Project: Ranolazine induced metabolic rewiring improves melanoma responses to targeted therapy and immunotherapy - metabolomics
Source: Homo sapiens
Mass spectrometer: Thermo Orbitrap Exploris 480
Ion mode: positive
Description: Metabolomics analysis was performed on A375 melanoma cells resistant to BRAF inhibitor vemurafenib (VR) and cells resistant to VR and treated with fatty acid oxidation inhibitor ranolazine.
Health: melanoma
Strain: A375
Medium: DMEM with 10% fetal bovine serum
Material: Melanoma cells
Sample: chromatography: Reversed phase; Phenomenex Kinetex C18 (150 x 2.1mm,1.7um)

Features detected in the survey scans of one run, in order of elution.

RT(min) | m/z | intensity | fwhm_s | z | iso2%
1.80 | 125.060 | 7.3e4 | 5 | - | -
1.80 | 459.280 | 7.2e4 | 1 | - | -
1.80 | 169.134 | 6.6e4 | 25 | - | -
1.80 | 186.112 | 5.4e4 | 70 | - | -
1.80 | 351.058 | 5.3e4 | 1 | - | -
1.80 | 239.201 | 5.1e4 | 70 | - | -
1.80 | 184.170 | 5.0e4 | 2 | - | -
1.81 | 253.107 | 7.5e5 | 2 | 1 | -
1.81 | 335.106 | 6.6e5 | 1 | 1 | -
1.81 | 257.100 | 5.3e5 | 2 | - | -
1.81 | 359.149 | 4.4e5 | 1 | - | -
1.81 | 111.044 | 4.4e5 | 1 | - | -
1.81 | 84.081 | 4.2e5 | 19 | - | -
1.81 | 260.022 | 2.9e5 | 1 | - | -
1.81 | 69.033 | 2.9e5 | 1 | - | -
1.81 | 595.147 | 2.2e5 | 1 | - | -
1.81 | 217.107 | 2.0e5 | 2 | - | -
1.81 | 520.333 | 2.0e5 | 1 | - | -
1.81 | 631.124 | 1.9e5 | 1 | - | -
1.81 | 204.049 | 1.7e5 | 2 | - | -
1.81 | 83.049 | 1.6e5 | 1 | - | -
1.81 | 371.043 | 1.6e5 | 2 | - | -
1.81 | 227.408 | 1.5e5 | 7 | - | -
1.81 | 564.359 | 1.5e5 | 1 | - | -
1.81 | 594.140 | 1.4e5 | 1 | - | -
1.81 | 156.102 | 1.4e5 | 78 | - | -
1.81 | 299.077 | 1.2e5 | 1 | - | -
1.81 | 140.068 | 1.2e5 | 3 | - | -
1.81 | 87.044 | 1.2e5 | 2 | - | -
1.81 | 99.044 | 1.1e5 | 2 | - | -
1.81 | 287.113 | 1.0e5 | 2 | - | -
1.81 | 188.092 | 9.4e4 | 1 | - | -
1.81 | 91.039 | 8.7e4 | 2 | - | -
1.81 | 623.152 | 8.4e4 | 2 | - | -
1.81 | 217.086 | 7.6e4 | 1 | - | -
1.81 | 318.227 | 7.4e4 | 1 | - | -
1.81 | 73.275 | 6.8e4 | 1 | - | -
1.81 | 693.125 | 6.6e4 | 1 | - | -
1.81 | 369.152 | 5.8e4 | 2 | - | -
1.81 | 313.162 | 5.7e4 | 2 | - | -
1.81 | 172.097 | 5.4e4 | 62 | - | -
1.81 | 151.028 | 5.2e4 | 1 | - | -
1.81 | 311.110 | 4.8e4 | 5 | - | -
1.81 | 155.974 | 4.6e4 | 1 | - | -
1.81 | 150.128 | 4.6e4 | 2 | - | -
1.81 | 160.097 | 4.0e4 | 1 | - | -
1.81 | 361.222 | 5.8e5 | 82 | 1 | -
1.81 | 459.257 | 3.6e5 | 2 | 1 | -
1.81 | 144.102 | 1.9e5 | 79 | - | -
1.81 | 361.014 | 1.2e5 | 2 | - | -
1.81 | 263.098 | 1.1e5 | 2 | - | -
1.81 | 608.386 | 9.6e4 | 1 | - | -
1.81 | 357.188 | 8.6e4 | 1 | - | -
1.81 | 155.070 | 8.1e4 | 30 | - | -
1.81 | 139.075 | 6.9e4 | 13 | - | -
1.81 | 190.107 | 6.8e4 | 1 | - | -
1.81 | 410.179 | 6.7e4 | 1 | - | -
1.81 | 137.096 | 5.5e4 | 17 | - | -
1.81 | 142.086 | 5.5e4 | 33 | - | -
1.81 | 186.185 | 5.5e4 | 51 | - | -
1.81 | 503.307 | 4.7e4 | 1 | - | -
1.81 | 383.168 | 4.0e4 | 5 | - | -
1.82 | 114.091 | 3.8e5 | 3 | - | -
1.82 | 160.170 | 1.6e5 | 2 | - | -
1.82 | 239.175 | 1.5e5 | 2 | - | -
1.82 | 269.211 | 1.3e5 | 81 | - | -
1.82 | 379.249 | 8.4e4 | 1 | - | -
1.82 | 185.117 | 8.1e4 | 4 | - | -
1.82 | 153.127 | 6.1e4 | 9 | - | -
1.82 | 229.104 | 6.1e4 | 1 | - | -
1.82 | 195.100 | 5.2e4 | 4 | - | -
1.82 | 159.102 | 5.2e4 | 4 | - | -
1.82 | 168.102 | 4.3e4 | 66 | - | -
1.82 | 243.195 | 4.0e4 | 3 | - | -
1.82 | 193.143 | 3.0e5 | 2 | - | -
1.82 | 231.123 | 1.8e5 | 2 | - | -
1.82 | 273.097 | 1.7e5 | 84 | - | -
1.82 | 189.149 | 1.2e5 | 2 | - | -
1.82 | 102.092 | 1.2e5 | 6 | - | -
1.82 | 117.091 | 5.6e4 | 5 | - | -
1.83 | 158.118 | 6.9e5 | 82 | - | -
1.83 | 309.131 | 3.1e5 | 2 | 1 | -
1.83 | 448.291 | 3.0e5 | 13 | - | -
1.83 | 171.138 | 2.5e5 | 2 | - | -
1.83 | 180.099 | 2.0e5 | 63 | - | -
1.83 | 235.096 | 1.5e5 | 3 | - | -
1.83 | 159.084 | 1.4e5 | 4 | - | -
1.83 | 211.131 | 1.2e5 | 2 | - | -
1.83 | 115.075 | 1.2e5 | 20 | - | -
1.83 | 213.076 | 1.2e5 | 81 | - | -
1.83 | 481.400 | 1.1e5 | 1 | - | -
1.83 | 239.089 | 9.5e4 | 4 | - | -
1.83 | 437.275 | 9.4e4 | 2 | - | -
1.83 | 199.097 | 9.0e4 | 4 | - | -
1.83 | 198.128 | 8.1e4 | 2 | - | -
1.83 | 239.126 | 7.8e4 | 5 | - | -
1.83 | 181.086 | 7.4e4 | 4 | - | -
1.83 | 283.152 | 7.3e4 | 4 | - | -
1.83 | 225.196 | 7.0e4 | 21 | - | -
1.83 | 173.081 | 6.5e4 | 9 | - | -
1.83 | 332.207 | 6.4e4 | 2 | - | -
1.83 | 419.264 | 6.4e4 | 2 | - | -
1.83 | 151.075 | 6.2e4 | 28 | - | -
1.83 | 184.058 | 6.1e4 | 4 | - | -
1.83 | 194.117 | 4.9e4 | 3 | - | -
1.83 | 170.118 | 4.0e5 | 2 | - | -
1.83 | 210.110 | 2.8e5 | 2 | - | -
1.83 | 183.102 | 2.6e5 | 5 | - | -
1.83 | 149.023 | 2.2e5 | 4 | - | -
1.83 | 188.128 | 1.9e5 | 2 | - | -
1.83 | 213.110 | 1.7e5 | 2 | - | -
1.83 | 307.115 | 1.1e5 | 2 | - | -
1.83 | 304.175 | 1.1e5 | 3 | - | -
1.83 | 297.131 | 1.0e5 | 4 | - | -
1.83 | 223.154 | 9.0e4 | 1 | - | -
1.83 | 162.076 | 5.8e4 | 14 | - | -
1.83 | 273.132 | 5.3e4 | 1 | - | -
1.83 | 251.089 | 4.6e4 | 3 | - | -
1.84 | 223.094 | 1.1e5 | 4 | - | -
1.84 | 209.078 | 9.3e4 | 3 | - | -
1.84 | 143.070 | 5.9e4 | 69 | - | -
1.84 | 347.204 | 4.9e4 | 1 | - | -
1.84 | 118.032 | 4.6e4 | 1 | - | -
1.84 | 152.107 | 4.6e4 | 2 | - | -
1.84 | 100.039 | 4.4e4 | 6 | - | -
1.84 | 212.164 | 4.1e4 | 4 | - | -
1.84 | 213.142 | 6.8e5 | 2 | 1 | -
1.84 | 363.238 | 6.1e5 | 3 | 1 | -
1.84 | 218.211 | 5.0e5 | 2 | 1 | -
1.84 | 385.220 | 4.0e5 | 3 | 1 | -
1.84 | 174.185 | 3.9e5 | 1 | - | -
1.84 | 171.099 | 3.1e5 | 2 | - | -
1.84 | 113.096 | 2.7e5 | 2 | - | -
1.84 | 267.120 | 1.6e5 | 3 | - | -
1.84 | 211.169 | 1.2e5 | 2 | - | -
1.84 | 185.081 | 1.2e5 | 12 | - | -
1.84 | 182.190 | 1.2e5 | 1 | - | -
1.84 | 237.170 | 9.1e4 | 1 | - | -
1.84 | 269.172 | 8.5e4 | 1 | - | -
1.84 | 331.139 | 7.2e4 | 2 | - | -
1.84 | 348.202 | 7.0e4 | 2 | - | -
1.84 | 243.123 | 6.4e4 | 6 | - | -
1.84 | 149.117 | 5.9e4 | 1 | - | -
1.84 | 281.175 | 5.6e4 | 1 | - | -
1.84 | 221.154 | 4.8e4 | 2 | - | -
1.84 | 234.134 | 4.3e4 | 2 | - | -
1.84 | 262.165 | 4.1e4 | 2 | - | -
1.84 | 295.115 | 4.5e5 | 2 | 1 | -
1.84 | 285.163 | 4.2e5 | 1 | 1 | -
1.84 | 169.086 | 3.6e5 | 5 | - | -
1.84 | 290.160 | 2.9e5 | 2 | - | -
1.84 | 353.157 | 2.1e5 | 2 | 1 | -
1.84 | 169.122 | 2.0e5 | 8 | - | -
1.84 | 141.091 | 1.8e5 | 81 | - | -
1.84 | 90.008 | 1.6e5 | 3 | - | -
1.84 | 187.096 | 1.1e5 | 10 | - | -
1.84 | 281.136 | 9.8e4 | 3 | - | -
1.84 | 291.196 | 9.1e4 | 2 | - | -
1.84 | 327.217 | 8.6e4 | 2 | - | -
1.84 | 380.264 | 8.4e4 | 1 | - | -
1.84 | 309.206 | 7.4e4 | 3 | - | -
1.84 | 246.170 | 6.7e4 | 1 | - | -
1.84 | 318.191 | 6.5e4 | 4 | - | -
1.84 | 403.249 | 5.5e4 | 2 | - | -
1.84 | 337.126 | 5.4e4 | 4 | - | -
1.85 | 245.138 | 3.2e5 | 2 | 1 | -
1.85 | 345.227 | 2.8e5 | 2 | - | -
1.85 | 216.196 | 2.0e5 | 1 | - | -
1.85 | 257.168 | 1.7e5 | 2 | - | -
1.85 | 73.065 | 1.7e5 | 3 | - | -
1.85 | 123.117 | 1.3e5 | 2 | - | -
1.85 | 253.141 | 1.1e5 | 3 | - | -
1.85 | 200.972 | 1.0e5 | 6 | - | -
1.85 | 157.086 | 9.0e4 | 20 | - | -
1.85 | 279.157 | 8.3e4 | 1 | - | -
1.85 | 273.133 | 5.7e4 | 3 | - | -
1.85 | 224.989 | 5.4e4 | 5 | - | -
1.85 | 211.097 | 5.3e4 | 3 | - | -
1.85 | 315.144 | 4.1e4 | 2 | - | -
1.85 | 381.152 | 4.0e4 | 2 | - | -
1.85 | 255.120 | 4.9e5 | 2 | - | -
1.85 | 155.107 | 3.8e5 | 81 | - | -
1.85 | 285.131 | 2.5e5 | 2 | - | -
1.85 | 232.191 | 1.9e5 | 2 | - | -
1.85 | 204.123 | 1.7e5 | 2 | - | -
1.85 | 227.128 | 1.7e5 | 3 | - | -
1.85 | 99.014 | 1.6e5 | 4 | - | -
1.85 | 215.128 | 1.6e5 | 2 | - | -
1.85 | 194.081 | 1.4e5 | 1 | - | -
1.85 | 270.042 | 7.7e4 | 1 | - | -
1.85 | 118.050 | 5.0e4 | 4 | - | -
1.85 | 156.138 | 4.3e4 | 69 | - | -
1.85 | 301.165 | 4.3e4 | 2 | - | -
1.86 | 341.157 | 1.7e5 | 3 | - | -
1.86 | 411.199 | 1.5e5 | 2 | - | -
1.86 | 242.248 | 1.2e5 | 81 | - | -
1.86 | 283.115 | 1.1e5 | 4 | - | -
1.86 | 237.109 | 8.2e4 | 6 | - | -
1.86 | 355.173 | 6.7e4 | 5 | - | -
1.86 | 406.242 | 5.8e4 | 5 | - | -
1.86 | 100.011 | 5.3e4 | 5 | - | -
1.86 | 129.018 | 4.8e4 | 4 | - | -
1.86 | 278.160 | 4.4e4 | 3 | - | -
1.86 | 184.133 | 1.7e5 | 2 | - | -
1.86 | 173.117 | 1.7e5 | 77 | - | -
1.86 | 153.091 | 1.4e5 | 13 | - | -
1.86 | 265.105 | 1.0e5 | 4 | - | -
1.86 | 323.146 | 9.0e4 | 10 | - | -
1.86 | 197.117 | 8.7e4 | 11 | - | -
1.86 | 331.205 | 8.0e4 | 1 | - | -
1.86 | 325.126 | 7.7e4 | 7 | - | -
1.86 | 355.136 | 7.4e4 | 1 | - | -
1.86 | 185.154 | 6.1e4 | 71 | - | -
1.86 | 279.232 | 5.9e4 | 56 | - | -
1.86 | 281.099 | 5.8e4 | 2 | - | -
1.86 | 105.520 | 5.7e4 | 3 | - | -
1.86 | 367.136 | 5.5e4 | 2 | - | -
1.86 | 107.086 | 4.4e4 | 2 | - | -
1.86 | 267.195 | 4.1e4 | 4 | - | -
1.87 | 194.115 | 7.9e5 | 5 | 1 | -
1.87 | 355.064 | 2.7e5 | 2 | 1 | -
1.87 | 112.520 | 1.4e5 | 2 | - | -
1.87 | 117.960 | 1.1e5 | 5 | - | -
1.87 | 238.107 | 7.7e4 | 1 | - | -
1.87 | 178.991 | 7.4e4 | 10 | - | -
1.87 | 202.144 | 7.2e4 | 4 | - | -
1.87 | 283.227 | 6.7e4 | 7 | - | -
1.87 | 156.110 | 5.4e4 | 7 | - | -
1.87 | 223.180 | 5.3e4 | 2 | - | -
1.87 | 258.170 | 4.6e4 | 3 | - | -
1.87 | 101.509 | 4.0e4 | 3 | - | -
1.87 | 99.512 | 8.4e5 | 5 | - | -
1.87 | 90.507 | 5.9e5 | 5 | - | -
1.87 | 184.986 | 3.4e5 | 5 | - | -
1.87 | 100.510 | 3.3e5 | 5 | - | -
1.87 | 115.964 | 3.0e5 | 5 | - | -
1.87 | 309.126 | 2.4e5 | 2 | - | -
1.87 | 98.014 | 2.1e5 | 5 | - | -
1.87 | 139.988 | 2.0e5 | 5 | - | -
1.87 | 186.981 | 1.4e5 | 5 | - | -
1.87 | 207.018 | 9.9e4 | 10 | - | -
1.87 | 174.957 | 7.9e4 | 4 | - | -
1.87 | 419.264 | 7.6e4 | 2 | - | -
1.87 | 260.149 | 7.2e4 | 4 | - | -
1.87 | 195.102 | 6.6e4 | 9 | - | -
1.87 | 403.219 | 5.6e4 | 16 | - | -
1.87 | 153.993 | 5.1e4 | 4 | - | -
1.88 | 353.117 | 9.0e5 | 2 | 1 | -
1.88 | 156.991 | 2.6e5 | 5 | - | -
1.88 | 113.017 | 2.1e5 | 5 | - | -
1.88 | 90.008 | 1.4e5 | 2 | - | -
1.88 | 295.151 | 1.2e5 | 4 | - | -
1.88 | 287.146 | 9.4e4 | 2 | - | -
1.88 | 311.146 | 8.3e4 | 8 | - | -
1.88 | 303.058 | 7.8e4 | 9 | - | -
1.88 | 209.115 | 7.4e4 | 5 | - | -
1.88 | 113.528 | 7.2e4 | 2 | - | -
1.88 | 140.996 | 5.6e4 | 4 | - | -
1.88 | 119.528 | 5.5e4 | 4 | - | -
1.88 | 181.988 | 5.4e4 | 4 | - | -
1.88 | 251.185 | 8.9e5 | 2 | 1 | -
1.88 | 297.242 | 1.6e5 | 86 | - | -
1.88 | 209.117 | 8.2e4 | 9 | - | -
1.88 | 112.519 | 6.7e4 | 6 | - | -
1.88 | 116.107 | 6.5e4 | 5 | - | -
1.88 | 397.183 | 6.4e4 | 6 | - | -
1.88 | 339.178 | 6.1e4 | 7 | - | -
1.88 | 469.241 | 5.8e4 | 2 | - | -
1.88 | 249.109 | 4.8e4 | 1 | - | -
1.89 | 223.988 | 5.2e5 | 11 | - | -
1.89 | 111.522 | 4.4e5 | 4 | - | -
1.89 | 89.008 | 2.7e5 | 3 | - | -
1.89 | 91.505 | 2.1e5 | 5 | - | -
1.89 | 259.154 | 1.8e5 | 5 | - | -
1.89 | 111.519 | 1.7e5 | 5 | - | -
1.89 | 112.520 | 1.6e5 | 2 | - | -
1.89 | 158.986 | 1.3e5 | 5 | - | -
1.89 | 223.169 | 1.2e5 | 2 | - | -
1.89 | 132.531 | 1.1e5 | 10 | - | -
1.89 | 141.983 | 8.6e4 | 5 | - | -
1.89 | 271.079 | 7.8e4 | 2 | - | -
1.89 | 182.962 | 6.7e4 | 5 | - | -
1.89 | 359.170 | 6.6e4 | 1 | - | -
1.89 | 379.173 | 6.4e4 | 4 | - | -
1.89 | 317.193 | 5.6e4 | 1 | - | -
1.89 | 100.014 | 5.2e4 | 4 | - | -
1.89 | 336.202 | 4.8e4 | 1 | - | -
1.89 | 91.006 | 4.6e4 | 2 | - | -
1.89 | 399.199 | 4.3e4 | 4 | - | -
1.89 | 141.995 | 4.2e4 | 4 | - | -
1.89 | 143.959 | 4.0e4 | 2 | - | -
1.89 | 127.112 | 6.1e5 | 2 | - | -
1.89 | 109.522 | 3.7e5 | 5 | - | -
1.89 | 131.534 | 3.2e5 | 10 | - | -
1.89 | 271.151 | 2.3e5 | 2 | - | -
1.89 | 172.956 | 2.3e5 | 10 | - | -
1.89 | 293.136 | 1.1e5 | 5 | - | -
1.89 | 284.058 | 8.9e4 | 1 | - | -
1.89 | 341.194 | 8.3e4 | 4 | - | -
1.89 | 112.967 | 7.7e4 | 5 | - | -
1.89 | 213.149 | 7.6e4 | 13 | - | -
1.89 | 321.131 | 6.9e4 | 4 | - | -
1.89 | 155.143 | 6.4e4 | 3 | - | -
1.89 | 255.123 | 6.4e4 | 3 | - | -
1.89 | 327.178 | 6.0e4 | 3 | - | -
1.89 | 316.176 | 4.9e4 | 2 | - | -
1.89 | 120.089 | 4.4e4 | 1 | - | -
1.89 | 137.133 | 9.7e5 | 2 | 1 | -
1.89 | 441.246 | 3.7e5 | 4 | 1 | -
1.89 | 145.122 | 2.9e5 | 2 | - | -
1.89 | 81.070 | 2.1e5 | 2 | - | -
1.89 | 99.014 | 1.5e5 | 3 | - | -
1.89 | 213.112 | 1.0e5 | 7 | - | -
1.89 | 288.181 | 9.5e4 | 4 | - | -
1.89 | 593.158 | 5.4e4 | 7 | - | -
1.90 | 115.075 | 8.4e5 | 1 | 1 | -
1.90 | 269.136 | 6.1e5 | 2 | - | -
1.90 | 198.149 | 2.4e5 | 1 | - | -
1.90 | 216.159 | 1.8e5 | 1 | - | -
1.90 | 238.141 | 1.4e5 | 1 | - | -
1.90 | 401.253 | 9.3e4 | 3 | - | -
1.90 | 277.105 | 7.6e4 | 2 | - | -
1.90 | 170.154 | 6.3e4 | 6 | - | -
1.90 | 286.165 | 4.9e4 | 2 | - | -
1.90 | 135.117 | 4.6e4 | 2 | - | -
1.90 | 115.076 | 8.3e5 | 3 | 1 | -
1.90 | 114.073 | 8.0e5 | 8 | 1 | 9
1.90 | 330.163 | 1.9e5 | 83 | - | -
1.90 | 262.238 | 1.4e5 | 1 | - | -
1.90 | 337.162 | 1.3e5 | 4 | - | -
1.90 | 456.126 | 1.3e5 | 1 | - | -
1.90 | 97.065 | 9.9e4 | 3 | - | -
1.90 | 201.112 | 9.3e4 | 5 | - | -
1.90 | 288.253 | 9.0e4 | 1 | - | -
1.90 | 272.149 | 8.3e4 | 2 | - | -
1.90 | 225.112 | 7.7e4 | 9 | - | -
1.90 | 445.277 | 7.0e4 | 1 | - | -
1.90 | 177.164 | 6.7e4 | 1 | - | -
1.90 | 270.243 | 5.7e4 | 10 | - | -
1.90 | 417.212 | 5.2e4 | 27 | - | -
1.90 | 213.185 | 5.1e4 | 3 | - | -
1.90 | 423.295 | 5.0e4 | 1 | - | -
1.90 | 155.993 | 5.0e4 | 5 | - | -
1.90 | 199.097 | 4.9e4 | 4 | - | -
1.91 | 260.222 | 5.3e5 | 2 | 1 | -
1.91 | 339.141 | 4.1e5 | 2 | 1 | -
1.91 | 334.186 | 1.8e5 | 2 | - | -
1.91 | 267.156 | 1.7e5 | 3 | - | -
1.91 | 158.190 | 1.5e5 | 1 | - | -
1.91 | 128.107 | 1.4e5 | 4 | - | -
1.91 | 291.196 | 1.4e5 | 2 | - | -
1.91 | 227.164 | 1.4e5 | 3 | - | -
1.91 | 165.091 | 1.1e5 | 8 | - | -
1.91 | 171.102 | 1.1e5 | 8 | - | -
1.91 | 299.149 | 1.0e5 | 3 | - | -
1.91 | 291.120 | 8.2e4 | 4 | - | -
1.91 | 403.250 | 6.5e4 | 4 | - | -
1.91 | 435.295 | 5.6e4 | 8 | - | -
1.91 | 346.186 | 5.2e4 | 4 | - | -
1.91 | 244.227 | 7.7e5 | 1 | 1 | -
1.91 | 345.227 | 5.2e5 | 3 | 1 | -
1.91 | 309.206 | 9.7e4 | 2 | - | -
1.91 | 223.133 | 8.1e4 | 7 | - | -
1.91 | 332.207 | 6.7e4 | 4 | - | -
1.91 | 351.141 | 6.4e4 | 4 | - | -
1.91 | 365.157 | 6.1e4 | 4 | - | -
1.91 | 343.174 | 4.4e4 | 2 | - | -
1.92 | 229.141 | 3.5e5 | 2 | - | -
1.92 | 207.159 | 2.4e5 | 4 | - | -
1.92 | 199.169 | 1.6e5 | 4 | - | -
1.92 | 279.120 | 1.5e5 | 2 | - | -
1.92 | 313.163 | 9.4e4 | 2 | - | -
1.92 | 125.096 | 8.9e4 | 8 | - | -
1.92 | 395.167 | 7.6e4 | 5 | - | -
1.92 | 383.168 | 6.2e4 | 2 | - | -
1.92 | 482.361 | 4.7e4 | 3 | - | -
1.92 | 243.196 | 4.2e4 | 2 | - | -
1.92 | 242.211 | 4.1e4 | 1 | - | -
1.92 | 329.160 | 9.7e5 | 86 | - | -
1.92 | 274.165 | 2.4e5 | 2 | - | -
1.92 | 90.008 | 2.0e5 | 4 | - | -
1.92 | 383.204 | 1.4e5 | 11 | - | -
1.92 | 208.131 | 1.2e5 | 4 | - | -
1.92 | 171.102 | 1.2e5 | 3 | - | -
1.92 | 239.128 | 1.1e5 | 4 | - | -
1.92 | 395.204 | 1.1e5 | 2 | - | -
1.92 | 397.126 | 9.4e4 | 2 | - | -
1.92 | 235.133 | 6.8e4 | 1 | - | -
1.92 | 315.180 | 6.2e4 | 4 | - | -
1.92 | 276.144 | 5.9e4 | 1 | - | -
1.92 | 314.269 | 4.9e4 | 2 | - | -
1.92 | 437.215 | 4.6e4 | 2 | - | -
1.93 | 331.209 | 5.3e5 | 1 | - | -
1.93 | 186.149 | 4.2e5 | 55 | - | -
1.93 | 142.123 | 1.7e5 | 5 | - | -
1.93 | 211.133 | 1.6e5 | 7 | - | -
1.93 | 390.212 | 5.6e4 | 3 | - | -
1.93 | 265.141 | 4.8e4 | 4 | - | -
1.93 | 309.227 | 5.7e5 | 2 | 1 | -
1.93 | 326.254 | 1.3e5 | 1 | - | -
